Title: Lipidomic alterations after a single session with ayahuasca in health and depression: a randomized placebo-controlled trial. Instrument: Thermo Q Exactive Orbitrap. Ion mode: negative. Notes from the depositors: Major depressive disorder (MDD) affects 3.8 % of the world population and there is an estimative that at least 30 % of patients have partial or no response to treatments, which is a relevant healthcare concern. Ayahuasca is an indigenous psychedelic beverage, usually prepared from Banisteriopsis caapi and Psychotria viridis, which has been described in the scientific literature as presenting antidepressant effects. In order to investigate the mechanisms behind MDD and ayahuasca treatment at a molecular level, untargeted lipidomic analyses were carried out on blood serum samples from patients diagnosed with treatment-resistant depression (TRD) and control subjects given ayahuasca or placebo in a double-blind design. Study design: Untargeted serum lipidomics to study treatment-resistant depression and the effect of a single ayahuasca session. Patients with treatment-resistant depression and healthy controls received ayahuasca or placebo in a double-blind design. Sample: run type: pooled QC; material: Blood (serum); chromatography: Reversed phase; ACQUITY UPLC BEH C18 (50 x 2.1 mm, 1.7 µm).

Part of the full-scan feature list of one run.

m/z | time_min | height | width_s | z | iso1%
141.012 | 2.29 | 2.6e5 | 10 | - | -
141.063 | 2.29 | 1.3e5 | 9 | - | -
330.902 | 2.30 | 1.5e5 | 29 | - | -
270.935 | 2.30 | 1.3e5 | 15 | - | -
112.002 | 2.30 | 9.2e4 | 36 | - | -
355.011 | 2.31 | 8.9e4 | 45 | - | -
214.968 | 2.34 | 8.9e4 | 89 | - | -
146.960 | 2.35 | 1.5e5 | 22 | - | -
389.182 | 2.35 | 7.8e4 | 52 | - | -
452.294 | 2.35 | 7.6e4 | 5 | - | -
117.019 | 2.36 | 8.0e4 | 46 | - | -
349.205 | 2.41 | 1.3e5 | 5 | - | -
436.858 | 2.41 | 1.0e5 | 32 | - | -
139.007 | 2.41 | 7.8e4 | 64 | - | -
335.220 | 2.42 | 1.6e5 | 6 | - | -
116.080 | 2.42 | 8.8e4 | 39 | - | -
172.965 | 2.44 | 9.8e4 | 23 | - | -
274.972 | 2.45 | 5.0e5 | 93 | - | -
255.124 | 2.46 | 8.1e4 | 23 | - | -
141.007 | 2.47 | 7.8e4 | 35 | - | -
334.938 | 2.50 | 8.1e4 | 49 | - | -
141.063 | 2.51 | 1.3e5 | 10 | - | -
350.850 | 2.51 | 9.4e4 | 75 | - | -
508.813 | 2.52 | 1.7e5 | 57 | - | -
146.960 | 2.52 | 1.5e5 | 26 | - | -
172.950 | 2.52 | 1.0e5 | 60 | - | -
259.119 | 2.52 | 8.6e4 | 90 | - | -
243.160 | 2.52 | 8.4e4 | 105 | - | -
140.972 | 2.53 | 1.5e5 | 17 | - | -
234.929 | 2.53 | 1.4e5 | 97 | - | -
265.148 | 2.53 | 1.0e5 | 12 | - | -
367.886 | 2.53 | 9.8e4 | 15 | - | -
376.944 | 2.55 | 7.9e4 | 134 | - | -
628.746 | 2.60 | 8.2e4 | 50 | - | -
225.113 | 2.61 | 7.7e4 | 35 | - | -
294.888 | 2.62 | 3.1e5 | 82 | - | -
139.023 | 2.65 | 8.1e4 | 58 | - | -
141.026 | 2.65 | 7.9e4 | 27 | - | -
430.835 | 2.67 | 2.5e5 | 78 | - | -
470.279 | 2.67 | 1.1e5 | 44 | - | -
144.028 | 2.68 | 1.1e5 | 15 | - | -
335.896 | 2.68 | 7.8e4 | 15 | - | -
360.879 | 2.73 | 8.6e4 | 35 | - | -
205.160 | 2.74 | 5.1e5 | 6 | 1 | 17
163.040 | 2.76 | 9.7e4 | 67 | - | -
271.228 | 2.76 | 8.3e4 | 78 | - | -
392.906 | 2.77 | 4.0e5 | 164 | - | -
141.011 | 2.77 | 3.0e5 | 18 | - | -
146.960 | 2.77 | 1.4e5 | 21 | - | -
194.906 | 2.78 | 1.0e5 | 78 | - | -
452.873 | 2.78 | 9.7e4 | 12 | - | -
173.045 | 2.78 | 8.3e4 | 64 | - | -
229.144 | 2.78 | 8.0e4 | 81 | - | -
512.838 | 2.79 | 1.5e5 | 81 | - | -
129.019 | 2.79 | 1.1e5 | 30 | - | -
172.966 | 2.79 | 9.8e4 | 29 | - | -
654.808 | 2.81 | 1.3e5 | 53 | - | -
141.063 | 2.81 | 1.2e5 | 4 | - | -
213.113 | 2.81 | 7.7e4 | 18 | - | -
375.894 | 2.82 | 2.2e5 | 81 | - | -
494.828 | 2.82 | 1.3e5 | 63 | - | -
286.951 | 2.82 | 8.8e4 | 44 | - | -
435.861 | 2.84 | 1.5e5 | 71 | - | -
550.769 | 2.85 | 9.8e4 | 50 | - | -
290.883 | 2.85 | 7.8e4 | 36 | - | -
331.176 | 2.87 | 8.1e4 | 19 | - | -
361.236 | 2.88 | 4.6e5 | 7 | 1 | 26
311.902 | 2.88 | 4.5e5 | 156 | - | -
375.221 | 2.88 | 4.4e5 | 6 | 1 | 17
146.960 | 2.88 | 1.4e5 | 5 | - | -
314.873 | 2.88 | 1.1e5 | 65 | - | -
165.019 | 2.88 | 9.5e4 | 35 | - | -
293.945 | 2.89 | 1.3e5 | 66 | - | -
470.828 | 2.89 | 9.5e4 | 67 | - | -
147.013 | 2.89 | 7.8e4 | 51 | - | -
149.061 | 2.92 | 9.2e4 | 27 | - | -
140.974 | 2.93 | 9.5e4 | 4 | - | -
293.891 | 2.97 | 4.3e5 | 89 | - | -
140.972 | 2.97 | 1.5e5 | 5 | - | -
352.857 | 2.97 | 1.0e5 | 15 | - | -
117.056 | 2.97 | 7.7e4 | 44 | - | -
434.861 | 2.98 | 4.9e5 | 85 | - | -
146.918 | 2.98 | 7.7e4 | 30 | - | -
312.899 | 3.00 | 3.5e5 | 96 | - | -
572.805 | 3.00 | 1.6e5 | 74 | - | -
310.956 | 3.03 | 8.3e4 | 59 | - | -
147.970 | 3.03 | 7.6e4 | 24 | - | -
524.278 | 3.04 | 9.1e4 | 5 | - | -
283.191 | 3.04 | 7.7e4 | 10 | - | -
372.865 | 3.05 | 2.0e5 | 84 | - | -
218.963 | 3.05 | 1.1e5 | 20 | - | -
217.013 | 3.05 | 9.3e4 | 3 | - | -
371.868 | 3.06 | 3.0e5 | 79 | - | -
134.865 | 3.06 | 8.4e4 | 15 | - | -
217.108 | 3.06 | 8.3e4 | 96 | - | -
329.249 | 3.08 | 1.8e5 | 8 | - | -
141.063 | 3.08 | 1.3e5 | 5 | - | -
294.943 | 3.08 | 8.5e4 | 82 | - | -
213.113 | 3.08 | 7.7e4 | 17 | - | -
396.146 | 3.11 | 8.9e4 | 19 | - | -
347.172 | 3.14 | 1.7e5 | 6 | - | -
337.142 | 3.14 | 1.7e5 | 6 | - | -
412.824 | 3.14 | 9.2e4 | 46 | - | -
217.013 | 3.15 | 2.0e5 | 7 | - | -
275.971 | 3.16 | 8.1e4 | 19 | - | -
285.207 | 3.16 | 7.7e4 | 61 | - | -
140.973 | 3.18 | 1.3e5 | 12 | - | -
347.878 | 3.18 | 1.1e5 | 76 | - | -
274.879 | 3.19 | 1.1e5 | 57 | - | -
431.835 | 3.19 | 9.2e4 | 18 | - | -
141.011 | 3.21 | 2.8e5 | 21 | - | -
471.883 | 3.21 | 8.6e4 | 21 | - | -
190.894 | 3.22 | 2.0e5 | 209 | - | -
444.263 | 3.22 | 8.3e4 | 14 | - | -
500.278 | 3.25 | 1.2e5 | 4 | - | -
336.894 | 3.26 | 1.8e5 | 84 | - | -
330.893 | 3.27 | 2.6e5 | 74 | 1 | 24
390.914 | 3.27 | 2.3e5 | 54 | - | -
216.916 | 3.27 | 1.5e5 | 6 | - | -
146.919 | 3.27 | 9.0e4 | 18 | - | -
235.921 | 3.27 | 8.6e4 | 87 | - | -
171.066 | 3.27 | 8.3e4 | 12 | - | -
231.943 | 3.27 | 7.7e4 | 53 | - | -
267.233 | 3.29 | 2.0e5 | 13 | - | -
146.960 | 3.29 | 1.9e5 | 15 | - | -
442.979 | 3.29 | 1.8e5 | 17 | - | -
568.948 | 3.29 | 1.2e5 | 23 | - | -
141.011 | 3.30 | 2.8e5 | 14 | - | -
614.984 | 3.30 | 1.9e5 | 32 | - | -
217.017 | 3.30 | 1.4e5 | 10 | - | -
237.950 | 3.30 | 1.3e5 | 79 | - | -
468.837 | 3.30 | 1.1e5 | 34 | - | -
173.045 | 3.30 | 9.6e4 | 29 | - | -
490.873 | 3.31 | 1.3e5 | 25 | - | -
543.284 | 3.31 | 1.2e5 | 53 | - | -
401.218 | 3.31 | 1.1e5 | 31 | - | -
217.090 | 3.32 | 1.9e5 | 17 | - | -
327.181 | 3.32 | 8.2e4 | 13 | - | -
147.013 | 3.32 | 8.0e4 | 44 | - | -
532.981 | 3.34 | 2.6e5 | 29 | - | -
339.290 | 3.34 | 9.7e4 | 13 | - | -
122.033 | 3.34 | 9.4e4 | 111 | - | -
493.339 | 3.34 | 9.0e4 | 13 | - | -
315.927 | 3.35 | 4.6e5 | 174 | - | -
375.166 | 3.35 | 8.9e4 | 13 | - | -
360.977 | 3.36 | 3.6e5 | 44 | - | -
230.935 | 3.36 | 9.9e4 | 107 | - | -
417.322 | 3.37 | 1.1e5 | 34 | - | -
174.992 | 3.39 | 3.5e5 | 66 | - | -
330.947 | 3.39 | 1.9e5 | 29 | - | -
193.087 | 3.39 | 7.7e4 | 9 | - | -
146.960 | 3.40 | 1.6e5 | 28 | - | -
201.015 | 3.40 | 1.1e5 | 3 | - | -
206.980 | 3.40 | 9.3e4 | 42 | - | -
271.926 | 3.40 | 9.0e4 | 24 | - | -
313.165 | 3.40 | 7.9e4 | 24 | - | -
442.866 | 3.41 | 1.9e5 | 135 | - | -
216.989 | 3.41 | 1.9e5 | 12 | - | -
412.950 | 3.41 | 1.5e5 | 27 | - | -
290.906 | 3.41 | 1.3e5 | 77 | - | -
477.986 | 3.41 | 9.5e4 | 12 | - | -
353.929 | 3.41 | 8.8e4 | 31 | - | -
224.023 | 3.41 | 7.9e4 | 6 | - | -
217.012 | 3.42 | 3.6e5 | 38 | - | -
478.984 | 3.42 | 9.8e4 | 13 | - | -
139.007 | 3.42 | 7.6e4 | 10 | - | -
161.046 | 3.42 | 7.6e4 | 13 | - | -
517.004 | 3.43 | 2.2e5 | 18 | - | -
194.928 | 3.43 | 1.2e5 | 27 | - | -
276.931 | 3.43 | 1.0e5 | 30 | - | -
127.076 | 3.43 | 9.8e4 | 21 | - | -
145.087 | 3.43 | 8.3e4 | 43 | - | -
441.018 | 3.44 | 4.3e5 | 20 | 1 | 34
189.979 | 3.44 | 2.2e5 | 7 | - | -
302.999 | 3.44 | 1.8e5 | 34 | - | -
346.001 | 3.44 | 1.1e5 | 7 | - | -
599.007 | 3.44 | 9.8e4 | 30 | - | -
299.150 | 3.44 | 7.7e4 | 13 | - | -
217.014 | 3.46 | 4.4e5 | 74 | - | -
255.949 | 3.46 | 3.9e5 | 35 | - | -
379.004 | 3.46 | 3.2e5 | 16 | 1 | 42
538.998 | 3.46 | 2.2e5 | 38 | - | -
216.918 | 3.46 | 2.1e5 | 28 | - | -
336.952 | 3.46 | 2.1e5 | 18 | - | -
203.991 | 3.46 | 2.1e5 | 35 | - | -
408.870 | 3.46 | 2.0e5 | 27 | - | -
433.955 | 3.46 | 1.7e5 | 123 | - | -
392.893 | 3.46 | 1.2e5 | 24 | - | -
188.005 | 3.46 | 1.2e5 | 18 | - | -
229.045 | 3.46 | 8.9e4 | 46 | - | -
272.923 | 3.46 | 7.6e4 | 37 | - | -
343.037 | 3.47 | 4.1e5 | 12 | 1 | 37
364.928 | 3.47 | 1.2e5 | 30 | - | -
476.278 | 3.47 | 1.1e5 | 5 | - | -
319.996 | 3.47 | 9.4e4 | 12 | - | -
412.937 | 3.47 | 8.8e4 | 19 | - | -
123.056 | 3.47 | 7.8e4 | 14 | - | -
494.827 | 3.47 | 7.8e4 | 7 | - | -
394.981 | 3.48 | 4.5e5 | 23 | 1 | 27
373.897 | 3.48 | 4.2e5 | 101 | - | -
476.984 | 3.48 | 3.2e5 | 17 | - | -
344.999 | 3.48 | 3.0e5 | 15 | - | -
189.007 | 3.48 | 1.6e5 | 20 | - | -
256.919 | 3.48 | 1.6e5 | 121 | - | -
219.999 | 3.48 | 1.3e5 | 20 | - | -
501.026 | 3.48 | 9.6e4 | 13 | - | -
316.912 | 3.48 | 8.6e4 | 24 | - | -
314.916 | 3.49 | 3.5e5 | 15 | - | -
209.934 | 3.49 | 2.7e5 | 166 | - | -
141.011 | 3.49 | 2.7e5 | 22 | - | -
348.875 | 3.49 | 2.4e5 | 133 | - | -
378.985 | 3.49 | 1.5e5 | 34 | - | -
222.976 | 3.49 | 1.4e5 | 15 | - | -
178.978 | 3.49 | 1.1e5 | 31 | - | -
367.885 | 3.49 | 9.4e4 | 7 | - | -
368.903 | 3.49 | 9.2e4 | 20 | - | -
169.017 | 3.49 | 9.0e4 | 24 | - | -
149.009 | 3.49 | 8.2e4 | 4 | - | -
184.010 | 3.49 | 8.2e4 | 19 | - | -
365.032 | 3.51 | 2.3e5 | 25 | - | -
217.017 | 3.51 | 2.1e5 | 23 | - | -
412.895 | 3.51 | 2.0e5 | 44 | - | -
224.993 | 3.51 | 1.8e5 | 34 | - | -
157.035 | 3.51 | 1.5e5 | 33 | - | -
434.932 | 3.51 | 1.3e5 | 37 | - | -
428.915 | 3.51 | 1.3e5 | 24 | - | -
211.931 | 3.51 | 1.2e5 | 43 | - | -
286.951 | 3.51 | 9.8e4 | 13 | - | -
149.061 | 3.51 | 8.5e4 | 22 | - | -
256.946 | 3.52 | 3.9e5 | 25 | - | -
318.995 | 3.52 | 3.9e5 | 25 | - | -
269.013 | 3.52 | 2.0e5 | 25 | - | -
141.063 | 3.52 | 1.2e5 | 9 | - | -
376.997 | 3.52 | 8.4e4 | 16 | - | -
400.998 | 3.53 | 2.9e5 | 34 | - | -
194.956 | 3.53 | 2.5e5 | 48 | - | -
393.904 | 3.53 | 2.3e5 | 132 | - | -
301.011 | 3.53 | 1.2e5 | 60 | - | -
194.982 | 3.53 | 1.1e5 | 15 | - | -
550.840 | 3.53 | 8.8e4 | 50 | - | -
203.983 | 3.54 | 2.5e5 | 40 | - | -
314.980 | 3.54 | 2.0e5 | 74 | - | -
176.981 | 3.54 | 1.6e5 | 26 | - | -
188.010 | 3.54 | 1.4e5 | 18 | - | -
238.996 | 3.54 | 1.1e5 | 26 | - | -
402.996 | 3.54 | 7.7e4 | 8 | - | -
188.898 | 3.55 | 2.8e5 | 208 | - | -
204.026 | 3.55 | 2.3e5 | 22 | - | -
146.961 | 3.55 | 1.2e5 | 9 | - | -
212.928 | 3.55 | 8.7e4 | 40 | - | -
327.180 | 3.55 | 8.2e4 | 23 | - | -
270.899 | 3.57 | 1.6e5 | 89 | - | -
221.999 | 3.57 | 1.3e5 | 31 | - | -
188.972 | 3.57 | 1.1e5 | 45 | - | -
493.339 | 3.57 | 1.1e5 | 10 | - | -
117.056 | 3.57 | 8.6e4 | 22 | - | -
469.885 | 3.58 | 3.4e5 | 121 | - | -
264.946 | 3.58 | 2.2e5 | 41 | - | -
305.249 | 3.58 | 1.8e5 | 9 | - | -
159.015 | 3.58 | 1.1e5 | 28 | - | -
141.092 | 3.58 | 1.0e5 | 20 | - | -
274.962 | 3.58 | 9.2e4 | 91 | - | -
240.945 | 3.58 | 8.3e4 | 5 | - | -
319.034 | 3.58 | 7.7e4 | 6 | - | -
280.236 | 3.59 | 7.8e4 | 32 | - | -
334.970 | 3.60 | 8.1e4 | 9 | - | -
122.025 | 3.60 | 7.6e4 | 6 | - | -
155.108 | 3.61 | 1.2e5 | 74 | - | -
406.936 | 3.61 | 1.1e5 | 148 | - | -
157.994 | 3.61 | 8.5e4 | 23 | - | -
358.951 | 3.61 | 8.4e4 | 22 | - | -
279.039 | 3.61 | 8.4e4 | 26 | - | -
123.902 | 3.63 | 2.6e5 | 124 | - | -
412.874 | 3.63 | 1.6e5 | 79 | - | -
125.900 | 3.63 | 1.1e5 | 44 | - | -
136.936 | 3.63 | 8.9e4 | 29 | - | -
401.218 | 3.63 | 7.7e4 | 7 | - | -
146.918 | 3.65 | 7.6e4 | 23 | - | -
444.863 | 3.66 | 1.1e5 | 9 | - | -
309.032 | 3.66 | 1.0e5 | 25 | - | -
547.863 | 3.68 | 1.3e5 | 53 | - | -
470.885 | 3.68 | 1.1e5 | 47 | - | -
201.077 | 3.68 | 1.0e5 | 63 | - | -
318.037 | 3.68 | 9.8e4 | 29 | - | -
127.076 | 3.68 | 8.7e4 | 17 | - | -
217.087 | 3.69 | 1.9e5 | 24 | - | -
315.916 | 3.69 | 8.0e4 | 27 | - | -
165.019 | 3.69 | 7.8e4 | 12 | - | -
366.886 | 3.70 | 3.8e5 | 132 | - | -
141.011 | 3.70 | 2.6e5 | 11 | - | -
492.962 | 3.70 | 8.6e4 | 13 | - | -
131.061 | 3.70 | 8.4e4 | 12 | - | -
240.945 | 3.70 | 7.9e4 | 26 | - | -
295.920 | 3.71 | 3.0e5 | 91 | - | -
424.856 | 3.71 | 1.5e5 | 36 | - | -
471.882 | 3.71 | 9.1e4 | 15 | - | -
414.872 | 3.72 | 1.0e5 | 79 | - | -
451.875 | 3.74 | 1.7e5 | 36 | 1 | 42
194.940 | 3.74 | 9.1e4 | 74 | - | -
201.033 | 3.74 | 8.5e4 | 6 | - | -
376.891 | 3.74 | 8.5e4 | 22 | - | -
172.950 | 3.74 | 8.2e4 | 5 | - | -
161.045 | 3.74 | 8.0e4 | 63 | - | -
389.181 | 3.74 | 7.7e4 | 10 | - | -
274.879 | 3.76 | 8.3e4 | 29 | - | -
268.901 | 3.77 | 3.4e5 | 136 | - | -
201.035 | 3.77 | 9.6e4 | 4 | - | -
168.030 | 3.77 | 9.1e4 | 208 | - | -
534.821 | 3.77 | 7.7e4 | 7 | - | -
209.004 | 3.78 | 7.8e4 | 22 | - | -
334.897 | 3.80 | 3.7e5 | 143 | - | -
217.086 | 3.80 | 1.4e5 | 5 | - | -
293.945 | 3.80 | 1.2e5 | 15 | - | -
236.953 | 3.81 | 1.6e5 | 92 | - | -
275.971 | 3.81 | 8.1e4 | 6 | - | -
448.846 | 3.83 | 1.5e5 | 28 | - | -
470.285 | 3.83 | 1.0e5 | 7 | - | -
217.089 | 3.84 | 1.5e5 | 4 | - | -
286.951 | 3.84 | 9.6e4 | 40 | - | -
429.198 | 3.86 | 1.3e5 | 7 | - | -
173.045 | 3.86 | 7.6e4 | 9 | - | -
413.222 | 3.87 | 3.6e5 | 7 | 1 | 28
141.011 | 3.87 | 2.6e5 | 16 | - | -
385.970 | 3.87 | 2.0e5 | 44 | - | -
419.240 | 3.87 | 1.3e5 | 5 | - | -
397.244 | 3.87 | 1.2e5 | 7 | - | -
178.963 | 3.87 | 1.1e5 | 64 | - | -
495.225 | 3.87 | 1.0e5 | 7 | - | -
256.958 | 3.87 | 8.6e4 | 19 | - | -
289.908 | 3.88 | 1.7e5 | 95 | - | -
146.960 | 3.88 | 1.6e5 | 15 | - | -
316.925 | 3.88 | 1.3e5 | 11 | - | -
393.268 | 3.88 | 9.4e4 | 4 | - | -
323.221 | 3.88 | 8.5e4 | 7 | - | -
299.150 | 3.88 | 8.0e4 | 28 | - | -
431.228 | 3.88 | 7.7e4 | 4 | - | -
201.016 | 3.88 | 7.7e4 | 14 | - | -
216.919 | 3.89 | 1.4e5 | 20 | - | -
216.984 | 3.89 | 8.7e4 | 13 | - | -
367.885 | 3.89 | 8.5e4 | 28 | - | -
358.951 | 3.89 | 8.4e4 | 17 | - | -
287.911 | 3.91 | 4.2e5 | 181 | - | -
352.857 | 3.91 | 9.1e4 | 39 | - | -
145.087 | 3.91 | 8.8e4 | 79 | - | -
494.828 | 3.91 | 8.4e4 | 15 | - | -
146.918 | 3.92 | 8.0e4 | 20 | - | -
365.889 | 3.94 | 1.8e5 | 77 | - | -
512.838 | 3.94 | 1.1e5 | 28 | - | -
435.861 | 3.94 | 1.1e5 | 7 | - | -
417.322 | 3.94 | 1.0e5 | 52 | - | -
471.882 | 3.94 | 7.9e4 | 24 | - | -
470.828 | 3.94 | 7.6e4 | 7 | - | -
157.051 | 3.95 | 9.3e4 | 94 | - | -
231.087 | 3.95 | 8.6e4 | 10 | - | -
452.873 | 3.96 | 7.7e4 | 23 | - | -
294.942 | 3.98 | 1.2e5 | 10 | - | -
157.994 | 3.98 | 7.6e4 | 13 | - | -
401.218 | 3.99 | 1.0e5 | 36 | - | -
330.902 | 3.99 | 8.9e4 | 16 | - | -
114.936 | 3.99 | 8.7e4 | 7 | - | -
146.960 | 4.01 | 1.5e5 | 15 | - | -
141.011 | 4.03 | 2.7e5 | 18 | - | -
229.144 | 4.03 | 8.0e4 | 39 | - | -
303.145 | 4.03 | 7.6e4 | 5 | - | -
139.007 | 4.04 | 1.6e5 | 5 | - | -
141.062 | 4.04 | 1.3e5 | 20 | - | -
171.020 | 4.05 | 9.7e4 | 85 | - | -
129.019 | 4.05 | 9.3e4 | 68 | - | -
307.993 | 4.09 | 2.7e5 | 59 | - | -
173.045 | 4.09 | 7.7e4 | 16 | - | -
111.020 | 4.10 | 7.7e4 | 18 | - | -
271.926 | 4.12 | 8.6e4 | 4 | - | -
314.873 | 4.12 | 8.4e4 | 34 | - | -
241.145 | 4.13 | 8.6e4 | 20 | - | -
127.076 | 4.13 | 7.7e4 | 10 | - | -
225.113 | 4.15 | 7.7e4 | 13 | - | -
149.061 | 4.16 | 7.9e4 | 7 | - | -
172.950 | 4.16 | 7.7e4 | 7 | - | -
146.960 | 4.18 | 1.5e5 | 14 | - | -
217.017 | 4.18 | 1.3e5 | 21 | - | -
125.900 | 4.20 | 9.1e4 | 21 | - | -
381.337 | 4.22 | 7.7e4 | 9 | - | -
376.891 | 4.23 | 9.8e4 | 17 | - | -
494.828 | 4.23 | 8.0e4 | 42 | - | -
418.913 | 4.24 | 9.0e4 | 92 | - | -
216.919 | 4.26 | 1.5e5 | 23 | - | -
331.264 | 4.26 | 9.1e4 | 7 | - | -
123.056 | 4.27 | 8.6e4 | 22 | - | -
364.255 | 4.29 | 1.8e5 | 6 | - | -
216.989 | 4.29 | 1.3e5 | 17 | - | -
327.180 | 4.29 | 1.1e5 | 42 | - | -
222.976 | 4.29 | 7.8e4 | 29 | - | -
141.024 | 4.31 | 1.1e5 | 53 | - | -
255.124 | 4.31 | 9.4e4 | 7 | - | -
141.011 | 4.32 | 3.1e5 | 17 | - | -
227.129 | 4.32 | 1.1e5 | 28 | - | -
439.238 | 4.33 | 2.0e5 | 7 | - | -
140.972 | 4.33 | 1.3e5 | 12 | - | -
216.916 | 4.33 | 1.2e5 | 13 | - | -
271.119 | 4.33 | 9.7e4 | 59 | - | -
